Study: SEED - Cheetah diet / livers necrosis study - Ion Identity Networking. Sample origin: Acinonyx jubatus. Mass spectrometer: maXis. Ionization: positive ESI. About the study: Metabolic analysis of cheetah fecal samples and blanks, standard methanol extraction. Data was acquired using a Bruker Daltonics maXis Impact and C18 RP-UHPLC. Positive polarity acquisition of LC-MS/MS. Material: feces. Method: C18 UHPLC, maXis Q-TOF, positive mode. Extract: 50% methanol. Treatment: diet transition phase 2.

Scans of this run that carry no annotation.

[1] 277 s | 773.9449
[516.2976   3; 499.2922   4; 498.2890   12; 482.2770   3; 481.2821   8; 480.2768   26; 464.2713   9; 463.2708   29; 462.2674   100; 338.2578   7; 337.2538   27; 319.2428   8; 227.1446   4; 208.0655   3; 126.0228   5]

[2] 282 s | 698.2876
[698.2851   100; 640.2136   5; 622.0272   7; 537.2354   6; 536.2389   13; 524.3038   5; 522.2846   5; 518.2219   4; 487.2589   5; 486.2549   5; 148.0034   7]

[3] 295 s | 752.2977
[747.3123   4; 746.3109   13; 745.3098   22; 742.2757   4; 741.2720   7; 729.3051   3; 728.2979   5; 727.2968   11; 625.2494   3; 585.2596   7; 584.2582   36; 583.2562   100; 523.2363   5; 473.1554   4; 299.1371   3; 298.1252   4; 297.1240   28]

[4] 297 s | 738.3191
[738.3187   100; 736.2995   4; 644.0165   3; 583.2477   3; 578.2696   3; 577.2765   5; 576.2666   22; 560.2968   7; 542.3010   3; 327.1788   3]

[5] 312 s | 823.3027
[823.3005   100; 648.2813   18; 647.2698   47; 619.2133   9; 617.1955   11; 476.1705   12; 475.1711   63; 461.1562   5; 459.1393   7; 457.1620   8; 444.1920   8; 443.1861   14; 442.1742   6; 441.1651   11; 383.1607   6; 300.1432   13; 299.1388   47; 299.1035   5; 283.1091   6; 241.1371   8; 205.0977   6; 190.0879   6]

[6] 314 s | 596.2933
[596.2926   100; 594.2761   64; 593.2349   4; 579.2935   4; 578.2838   12; 576.2751   3; 538.2502   4; 535.2198   3; 534.2241   17; 516.2026   6; 477.2220   3; 476.2202   3; 433.3264   6; 431.3162   4; 367.0984   4; 299.1385   14; 285.1263   4]

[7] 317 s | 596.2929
[596.2919   100; 594.2775   11; 579.2979   4; 578.2790   14; 545.2593   3; 433.3382   4; 415.3227   5; 405.2276   4; 398.3129   8; 397.3102   23; 395.0752   3; 379.2983   4; 339.2671   3; 297.1319   4; 204.0906   3; 126.0236   3]

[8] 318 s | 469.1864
[431.2679   3; 372.2621   12; 371.2575   47; 354.2470   4; 353.2458   19; 336.2404   2; 335.2360   4; 259.1730   3; 259.1234   2; 258.1214   29; 257.1176   100; 240.1114   17; 239.1077   89; 229.1619   4; 224.0844   4; 217.1557   2; 185.1357   2; 175.1510   3; 171.1180   3; 145.1038   3; 131.0487   4; 107.0491   5]

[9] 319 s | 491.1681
[491.1681   100; 489.3207   20; 466.2485   4; 465.2503   17; 464.2404   9; 463.2369   25; 453.2968   6; 453.2598   6; 448.2534   4; 447.2428   15; 446.2312   10; 445.2286   42; 431.2769   12; 430.2639   5; 430.2414   5; 429.2309   7; 411.2131   5; 355.2605   5; 239.1038   5; 199.0213   7; 163.1464   5; 159.1184   7]

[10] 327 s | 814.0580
[814.0525   6; 487.0897   13; 413.0594   5; 412.0611   44; 387.0844   5; 386.0809   11; 359.0518   9; 358.0507   35; 332.0685   17; 316.0442   12; 315.0439   100; 299.1370   5; 298.0186   8; 269.0427   11; 244.0097   6; 240.0139   8; 213.0158   8; 212.0180   31; 199.0730   5; 186.0000   21; 185.0053   7; 145.0598   4]

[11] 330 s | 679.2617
[601.2376   7; 530.1999   8; 529.2123   8; 511.2051   11; 507.3134   8; 475.1714   8; 458.1613   13; 457.1602   47; 426.1531   8; 425.1396   13; 347.1281   16; 330.1182   18; 329.1135   100; 316.1341   7; 315.1344   64; 305.1152   8; 301.1192   7; 269.0951   10; 233.0939   25; 229.0946   9; 205.0985   16; 188.0714   19]

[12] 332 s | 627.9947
[625.0324   4; 455.3148   2; 453.3003   5; 397.3103   6; 301.0301   12; 260.0226   4; 259.0266   9; 258.0236   100; 240.0123   6; 213.0189   5; 212.0175   43; 211.9830   5; 197.0073   3; 194.0064   8; 187.0000   2; 186.0399   3; 186.0036   13; 185.0080   27; 170.9919   4; 169.0128   10; 165.0020   2; 142.9957   3]

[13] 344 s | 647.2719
[647.2713   41; 515.2308   4; 444.1866   4; 443.1805   11; 442.1713   4; 441.1663   15; 413.1700   4; 331.1295   3; 329.1487   7; 327.1365   10; 301.1194   11; 300.1426   21; 299.1403   100; 286.1308   5; 285.1234   4; 283.1102   4; 271.1449   4; 271.1084   4; 255.1145   10; 205.0981   6; 190.0872   6; 115.0394   5]

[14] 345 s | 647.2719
[647.2715   29; 515.2258   3; 443.1814   13; 441.1681   11; 413.1676   5; 397.1779   3; 329.1512   5; 327.1343   11; 326.1261   4; 313.1546   4; 301.1201   10; 300.1443   17; 299.1405   100; 287.1369   3; 286.1302   7; 285.1205   3; 273.1222   3; 255.1123   7; 229.0979   3; 205.0970   4; 190.0859   4; 115.0404   4]

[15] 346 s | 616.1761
[616.1761   100; 614.1770   6; 591.3203   3; 558.1721   6; 558.0166   10; 557.1638   31; 555.2690   4; 545.3084   4; 540.0050   30; 532.3019   3; 527.3021   5; 494.0118   4; 478.2020   3; 477.9888   11; 475.9951   5; 455.9863   6; 413.9736   10; 413.2549   3; 393.9780   8; 314.1598   3; 313.1551   12; 289.9406   4]

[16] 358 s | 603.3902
[603.3913   2; 601.3726   9; 428.3620   9; 427.3555   33; 293.1000   4; 291.0876   3; 245.1555   3; 219.1409   6; 217.0866   3; 205.1238   8; 203.1064   3; 191.1050   5; 177.0916   4; 175.0756   12; 166.0941   12; 165.0922   100; 152.0781   3; 151.0759   26; 113.0253   2; 111.1176   2; 109.1022   3; 83.0862   2]

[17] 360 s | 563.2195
[563.2198   100; 525.3198   5; 523.2944   6; 519.2247   7; 447.1667   4; 446.1623   17; 402.1651   4; 373.1346   5; 313.1278   5; 307.1105   13; 282.1317   4; 281.1299   5; 265.0983   4; 258.1193   7; 257.1194   32; 240.1090   12; 239.1070   57; 165.0694   4; 164.0706   9; 144.0831   11; 120.0829   4; 107.0507   4]

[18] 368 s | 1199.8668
[808.5786   6; 807.5729   15; 434.2974   4; 433.2935   12; 417.2888   5; 416.2858   27; 415.2830   100; 414.2700   12; 413.2673   45]

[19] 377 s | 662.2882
[487.3798   3; 457.1926   4; 456.1867   4; 455.1831   15; 427.1891   6; 349.1401   3; 342.1542   2; 341.1532   4; 340.1447   2; 331.1268   5; 314.1591   20; 313.1553   100; 300.1459   2; 298.1354   3; 271.1107   4; 215.0833   2; 190.0885   7; 172.0777   3; 115.0412   4]

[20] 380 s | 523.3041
[523.3029   100; 521.2864   22; 519.2589   10; 503.2700   5; 489.2628   6; 483.2487   6; 161.1358   9; 123.1168   8]

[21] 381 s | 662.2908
[662.2888   18; 529.2454   4; 458.2020   3; 457.1972   14; 456.1850   5; 455.1822   14; 427.1876   4; 341.1493   11; 340.1417   3; 331.1296   3; 329.1507   4; 315.1341   10; 314.1584   22; 313.1553   100; 301.1537   3; 300.1476   6; 299.1374   4; 283.1071   4; 255.1137   13; 205.0969   4; 190.0869   5; 115.0395   4]

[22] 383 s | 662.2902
[662.2897   14; 457.1973   12; 456.1838   3; 455.1801   12; 427.1877   5; 341.1529   11; 340.1428   4; 331.1274   4; 329.1503   5; 315.1353   9; 314.1585   14; 313.1555   100; 311.1373   3; 300.1464   7; 299.1404   4; 298.1358   3; 285.1597   3; 283.1120   4; 255.1132   14; 205.0994   5; 190.0864   5; 115.0397   6]

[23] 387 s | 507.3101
[507.3074   100; 505.3827   9; 505.3375   5; 505.2837   9; 491.3087   6; 241.1297   10; 170.0939   12; 159.1168   5; 107.0842   7]

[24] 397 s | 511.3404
[511.3387   100; 509.3226   19; 508.3097   5; 491.3054   4; 95.0835   3]

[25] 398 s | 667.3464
[667.3429   13; 634.2704   13; 633.2678   26; 622.0294   5; 611.2913   3; 493.3148   5; 492.3188   32; 491.3131   100; 491.2399   2]

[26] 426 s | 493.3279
[493.3317   100; 491.3120   9; 437.1952   6; 419.1774   5; 135.1178   7]

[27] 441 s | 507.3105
[507.3076   100; 339.2942   5]

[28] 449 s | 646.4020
[646.4003   4; 586.3749   4; 585.3737   5; 517.3380   6; 511.3098   3; 471.3715   6; 470.3689   23; 469.3677   100; 439.3462   4; 200.0286   3; 199.0227   8]

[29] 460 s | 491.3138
[491.3114   100; 489.3146   5; 288.9191   4]

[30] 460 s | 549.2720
[544.3099   3; 543.2933   12; 525.2883   4; 515.3057   6; 514.2995   36; 513.2957   100; 507.2728   4; 495.2873   3; 492.3127   10; 491.3182   16]

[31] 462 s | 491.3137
[491.3139   100; 489.3624   2; 488.3626   3]

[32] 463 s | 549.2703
[543.3005   8; 515.3046   12; 514.3000   28; 513.2946   100; 492.3160   7; 491.3124   23; 80.9477   5]

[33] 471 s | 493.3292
[493.3290   100; 491.3148   11]

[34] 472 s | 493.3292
[493.3283   100; 491.3138   39]

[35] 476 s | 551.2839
[548.3568   6; 546.3150   4; 545.3188   8; 517.3199   4; 516.3112   28; 515.3102   100; 497.2984   3; 495.3350   5; 494.3333   33; 493.3285   99; 311.3070   3]

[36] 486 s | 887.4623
[887.4624   100]

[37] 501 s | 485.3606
[485.3610   100; 483.3616   5]

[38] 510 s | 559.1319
[559.1302   100; 358.0690   3; 357.0685   9; 356.0661   3; 355.0695   3; 301.0593   4; 300.0597   2; 299.0624   2; 287.0101   2; 285.0130   2; 283.0470   2; 281.0520   2; 268.9964   1; 227.0410   3; 226.0614   2; 225.0598   4; 224.0652   3; 223.0637   6; 209.0303   2; 184.8873   2; 133.0848   1; 73.0480   1]

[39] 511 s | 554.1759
[552.6337   24; 551.6320   79; 550.6295   27; 371.1032   22; 357.0689   27; 356.0705   52; 355.0699   97; 311.2912   20; 300.0622   26; 299.0628   54; 286.0132   11; 285.0107   35; 283.0492   13; 282.0534   9; 281.0537   32; 266.9997   34; 226.0508   10; 225.0432   42; 224.0666   14; 223.0645   100; 199.1333   10; 73.0496   9]

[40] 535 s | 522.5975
[522.5978   100]

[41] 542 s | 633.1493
[633.1512   100; 631.4244   3; 361.0250   3; 359.0661   3; 358.0706   3; 357.0706   6; 355.0693   8; 311.2927   4; 300.0624   3; 299.0622   3; 287.0069   3; 286.0140   3; 283.2588   4; 282.0471   3; 263.1239   3; 224.0629   3; 223.0653   5]

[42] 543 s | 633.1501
[633.1503   100; 431.0864   2; 373.0980   2; 372.1043   2; 371.1009   1; 359.0588   2; 358.0659   2; 357.0693   11; 356.0717   4; 355.0737   5; 343.0172   1; 301.0591   3; 300.0653   2; 299.0617   3; 287.0104   3; 285.0080   2; 283.2637   1; 267.0020   1; 227.0433   2; 225.0471   3; 223.0648   4; 73.0474   2]

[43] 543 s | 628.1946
[429.0907   9; 373.0891   8; 372.1023   8; 371.1019   20; 360.0281   6; 359.0286   23; 357.0674   24; 356.0731   30; 355.0701   100; 341.0174   15; 300.0630   10; 299.0634   38; 297.0809   6; 285.0115   32; 281.0515   18; 267.0000   15; 225.0426   20; 224.0637   10; 223.0636   47; 207.0341   7; 149.0462   8; 73.0461   5]

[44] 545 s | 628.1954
[429.0837   9; 373.0923   9; 372.1043   10; 371.1019   23; 359.0254   14; 357.0692   20; 356.0707   49; 355.0692   100; 341.0197   21; 300.0603   16; 299.0638   52; 297.0816   10; 287.0081   8; 286.0103   17; 285.0125   34; 281.0510   26; 266.9988   16; 225.0451   24; 224.0620   10; 223.0649   53; 167.0590   7; 73.0474   15]

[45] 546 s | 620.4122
[620.4105   13; 559.0211   5; 558.0164   32; 541.0063   11; 540.0067   100; 478.9882   5; 477.9912   43; 475.9941   24; 457.9808   4; 455.9875   20; 415.9730   12; 413.9777   13; 393.9719   23; 373.9671   4; 353.9624   5; 352.9479   5; 351.9611   11; 331.9531   12; 291.9403   4; 289.9430   6; 287.9478   5; 125.9925   4]

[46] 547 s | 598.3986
[598.4003   100; 311.2908   7; 310.3078   5; 283.2649   5; 184.8896   5]

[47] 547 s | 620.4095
[620.4098   6; 559.0231   5; 558.0178   31; 541.0130   9; 540.0059   100; 478.9947   4; 477.9915   38; 476.9967   3; 475.9944   19; 457.9833   6; 455.9893   18; 415.9724   11; 413.9795   16; 411.9836   4; 395.9658   4; 393.9724   19; 353.9545   5; 351.9622   7; 331.9596   9; 291.9412   4; 289.9442   6; 269.9377   4]

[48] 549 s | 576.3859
[576.3839   100; 573.4194   10; 322.8845   5; 282.2745   4]

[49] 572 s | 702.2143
[430.0918   11; 429.0883   22; 373.0956   10; 371.0995   25; 360.0292   11; 359.0282   38; 357.0689   18; 356.0706   36; 355.0710   100; 342.0192   9; 341.0192   17; 300.0631   15; 299.0622   39; 297.0825   13; 286.0096   13; 285.0104   20; 281.0516   19; 266.9984   14; 225.0458   14; 224.0635   13; 223.0646   41; 149.0450   12]

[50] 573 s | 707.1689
[707.1686   100; 431.0888   2; 373.0976   2; 371.1017   1; 361.0250   4; 360.0291   1; 359.0294   1; 358.0672   2; 357.0703   9; 356.0718   4; 355.0739   6; 301.0623   2; 300.0621   2; 299.0627   3; 285.0096   2; 283.0508   2; 281.0525   1; 266.9983   2; 225.0628   2; 224.0651   2; 223.0637   5; 73.0477   1]

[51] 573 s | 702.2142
[431.0855   8; 430.0896   12; 429.0901   24; 373.0967   8; 372.1048   9; 371.1017   20; 360.0278   8; 359.0289   43; 357.0676   29; 356.0717   36; 355.0703   100; 341.0188   20; 300.0628   12; 299.0617   43; 297.0835   9; 285.0100   27; 281.0516   25; 266.9992   14; 225.0437   16; 224.0659   10; 223.0649   50; 149.0458   11]

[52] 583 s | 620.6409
[559.0211   5; 558.0179   35; 541.0102   10; 540.0060   100; 478.9899   5; 477.9910   41; 475.9958   26; 457.9867   6; 455.9877   19; 415.9723   13; 413.9771   18; 395.9643   6; 393.9720   23; 373.9672   4; 353.9564   6; 351.9612   9; 333.9543   5; 331.9548   14; 290.9275   4; 289.9437   6; 274.9319   5; 269.9386   4]

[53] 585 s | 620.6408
[558.0168   38; 541.0112   12; 540.0063   100; 478.9832   5; 477.9901   33; 475.9954   23; 457.9858   7; 455.9871   14; 415.9746   13; 413.9773   12; 395.9676   5; 393.9712   20; 353.9579   3; 351.9613   7; 333.9513   5; 331.9534   11; 291.9401   4; 290.9267   4; 289.9465   6; 269.9383   3; 248.9827   3; 125.9932   4]

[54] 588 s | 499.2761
[499.2755   100; 497.3777   8; 184.8884   4]

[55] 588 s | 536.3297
[533.3647   7; 500.2818   5; 499.2740   51; 421.2285   25; 366.1751   22; 365.1682   100; 363.7877   5; 327.1154   13; 318.7908   8; 310.1096   17; 309.1052   91; 299.3083   23; 285.0133   7; 284.3412   5; 283.2847   30; 282.2818   92; 281.2943   17; 271.0582   7; 254.0453   11; 253.0436   100; 147.1196   9]

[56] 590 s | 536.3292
[499.2778   17; 453.7860   6; 426.7976   5; 421.2331   6; 408.7945   7; 366.1730   10; 365.1689   35; 336.8048   4; 310.1076   9; 309.1036   26; 300.3078   7; 299.3050   19; 283.2812   17; 282.2798   100; 281.2931   24; 254.0456   5; 253.0430   18]

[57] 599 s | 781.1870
[781.1857   100; 447.1200   2; 431.0896   2; 430.0909   3; 373.0878   4; 372.1027   2; 371.1000   5; 361.0245   4; 359.0267   3; 357.0673   13; 356.0672   11; 355.0682   10; 301.0558   3; 300.0659   5; 299.0634   5; 287.0091   4; 286.0106   2; 285.0076   4; 281.0521   3; 225.0405   3; 224.0649   3; 223.0640   4]

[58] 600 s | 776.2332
[445.1203   9; 431.0850   9; 430.0930   8; 429.0912   25; 372.1041   13; 371.1006   36; 360.0292   7; 359.0311   25; 357.0701   21; 356.0708   35; 355.0708   100; 341.0183   16; 300.0624   12; 299.0619   40; 297.0831   10; 285.0099   20; 281.0508   20; 266.9986   10; 225.0465   9; 223.0645   30; 149.0457   7; 73.0470   8]

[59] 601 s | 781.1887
[781.1868   100; 431.0891   4; 430.0942   3; 429.0900   2; 373.0980   4; 372.1042   4; 371.1024   4; 361.0278   4; 359.0334   3; 358.0690   3; 357.0686   11; 356.0706   9; 355.0706   14; 343.0236   3; 301.0612   4; 300.0631   5; 299.0635   10; 285.0127   4; 283.0487   2; 281.0515   3; 225.0590   2; 223.0630   6]

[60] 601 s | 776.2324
[445.1170   9; 431.0864   8; 430.0889   9; 429.0906   27; 373.0965   9; 372.1030   16; 371.1012   33; 361.0262   8; 360.0305   12; 359.0284   29; 357.0674   24; 356.0705   32; 355.0700   100; 341.0162   15; 300.0638   12; 299.0618   39; 297.0826   13; 285.0096   22; 281.0520   18; 225.0437   13; 223.0638   32; 149.0448   7]

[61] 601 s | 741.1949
[429.0883   11; 416.0348   11; 415.0386   26; 361.0286   9; 360.0288   14; 359.0283   39; 355.0710   26; 344.9796   14; 341.0191   30; 326.9644   9; 301.0568   12; 300.0632   20; 299.0623   100; 282.0534   14; 281.0513   42; 239.0949   26; 225.0435   19; 221.0847   11; 207.0328   15; 167.0551   20; 149.0463   29; 147.0669   17]

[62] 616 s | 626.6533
[625.0403   12; 624.0345   68; 623.0331   100; 622.0269   6; 559.0272   5; 542.0140   4; 541.0184   9; 540.9744   2; 540.0076   4; 478.9909   4; 476.9931   2; 456.9811   3; 415.9850   2; 385.1879   2; 355.0682   3; 331.9549   2; 283.2663   3; 245.9377   2; 190.9013   5]

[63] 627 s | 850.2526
[446.1197   6; 445.1186   8; 430.0915   10; 429.0893   26; 415.0364   7; 373.0984   9; 372.1016   12; 371.1012   40; 360.0305   8; 359.0291   28; 357.0699   22; 356.0708   32; 355.0706   100; 341.0192   14; 300.0646   6; 299.0628   22; 297.0849   8; 285.0087   16; 281.0516   14; 225.0462   6; 224.0656   6; 223.0643   23]
